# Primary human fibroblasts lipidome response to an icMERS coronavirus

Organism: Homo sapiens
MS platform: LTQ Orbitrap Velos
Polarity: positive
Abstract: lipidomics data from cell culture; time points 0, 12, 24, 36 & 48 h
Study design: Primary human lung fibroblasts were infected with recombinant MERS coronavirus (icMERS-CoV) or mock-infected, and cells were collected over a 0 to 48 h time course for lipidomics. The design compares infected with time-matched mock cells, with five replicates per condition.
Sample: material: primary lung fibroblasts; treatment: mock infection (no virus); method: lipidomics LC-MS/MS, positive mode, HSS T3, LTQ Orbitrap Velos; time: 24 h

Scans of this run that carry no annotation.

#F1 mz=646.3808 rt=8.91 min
very strong, > 50 % at m/z 601.356.
strong, 15–50 % at m/z 401.274,529.362.
medium, 4–15 % at m/z 201.074,542.362,583.443,600.349.
weak, ≤ 4 % at m/z 329.204,376.305,383.311,511.337,615.698.

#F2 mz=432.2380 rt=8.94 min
very strong, > 50 % at m/z 331.131,387.194.
strong, 15–50 % at m/z 98.984.
medium, 4–15 % at m/z 133.087,208.954,210.951,415.231.
weak, ≤ 4 % at m/z 105.070,116.837,120.077,128.954,139.973,221.142,307.938.

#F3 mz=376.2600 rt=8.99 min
very strong, > 50 % at m/z 293.182,302.227,358.320.
strong, 15–50 % at m/z 357.425,359.322.
medium, 4–15 % at m/z 209.105,270.169,275.226,292.195,316.332,331.310,341.350.
weak, ≤ 4 % at m/z 197.206,206.188,210.146,294.233,299.295,303.329,313.284,318.321,330.378,335.188.

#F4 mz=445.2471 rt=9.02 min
very strong, > 50 % at m/z 429.146.
strong, 15–50 % at m/z 427.131.
medium, 4–15 % at m/z 385.267,386.461,387.408,399.417,428.268.
weak, ≤ 4 % at m/z 253.081,297.234,329.265,339.302,341.147,343.219,351.299,359.264,371.366,382.276,383.363,400.485,409.339,413.344,436.794.

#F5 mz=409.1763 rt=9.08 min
very strong, > 50 % at m/z 391.362,392.269.
strong, 15–50 % at m/z 308.323,327.137,364.303,390.437,394.386.
medium, 4–15 % at m/z 221.191,255.320,289.299,309.327,321.313,323.345,326.254,336.300,349.265,361.408,374.331,377.279.
weak, ≤ 4 % at m/z 122.995,171.012,197.168,237.263,243.076,261.295,293.209,307.294,335.392.

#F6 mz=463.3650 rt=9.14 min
very strong, > 50 % at m/z 376.251,446.151.
strong, 15–50 % at m/z 403.191,407.190,445.240.
medium, 4–15 % at m/z 265.154,379.310,390.403,401.222,404.092,405.266,431.478,454.917,458.427.
weak, ≤ 4 % at m/z 136.999,151.000,273.088,304.199,306.341,309.133,333.376,349.154,376.911,389.312,405.978,420.169,421.215,422.436.

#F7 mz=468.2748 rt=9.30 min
very strong, > 50 % at m/z 410.445,451.458.
strong, 15–50 % at m/z 409.453,423.407,450.403.
medium, 4–15 % at m/z 231.084,243.129,267.183,308.181,309.160,320.245,366.147,375.434,403.830,405.381,408.281,411.057,415.341,422.400,424.959,427.128,432.332,433.162,436.400.
weak, ≤ 4 % at m/z 139.169,199.142,229.134,300.168.

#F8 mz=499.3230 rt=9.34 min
very strong, > 50 % at m/z 385.257,412.348,439.284,441.243,455.235,463.188,467.830,482.568.
strong, 15–50 % at m/z 259.267,272.265,351.226,365.210,367.049,387.401,389.937,392.885,411.264,425.351,429.166,442.532,454.290,464.281,469.264,473.117,480.943,481.683,490.364,491.447.

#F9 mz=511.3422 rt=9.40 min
very strong, > 50 % at m/z 453.483.
strong, 15–50 % at m/z 451.324,493.307,494.426,502.919.
medium, 4–15 % at m/z 197.107,209.109,241.273,311.255,329.282,337.094,353.281,364.270,407.333,428.362,433.395,435.468,452.226,454.689,466.531,469.075,475.196,482.066,486.895,500.096.
weak, ≤ 4 % at m/z 377.304,382.276,421.353.

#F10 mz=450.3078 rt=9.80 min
very strong, > 50 % at m/z 392.263.
medium, 4–15 % at m/z 377.328,390.241,405.209,432.339,433.267.
weak, ≤ 4 % at m/z 305.916,387.291,406.370,414.386,415.271,434.348.

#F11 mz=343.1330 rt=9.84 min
very strong, > 50 % at m/z 223.003.
strong, 15–50 % at m/z 104.956,221.141,240.245,325.202.
medium, 4–15 % at m/z 243.041,283.144,285.103.
weak, ≤ 4 % at m/z 197.129,209.169,220.238,313.029.

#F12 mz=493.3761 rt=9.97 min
very strong, > 50 % at m/z 102.116,392.291,475.338,476.311.
strong, 15–50 % at m/z 381.273,433.407,448.401,484.665.
medium, 4–15 % at m/z 118.086,181.157,293.241,323.112,325.168,343.678,345.288,352.901,377.322,380.309,394.362,406.791,409.258,417.401,419.406,434.240,435.511,451.223,461.291,485.462.
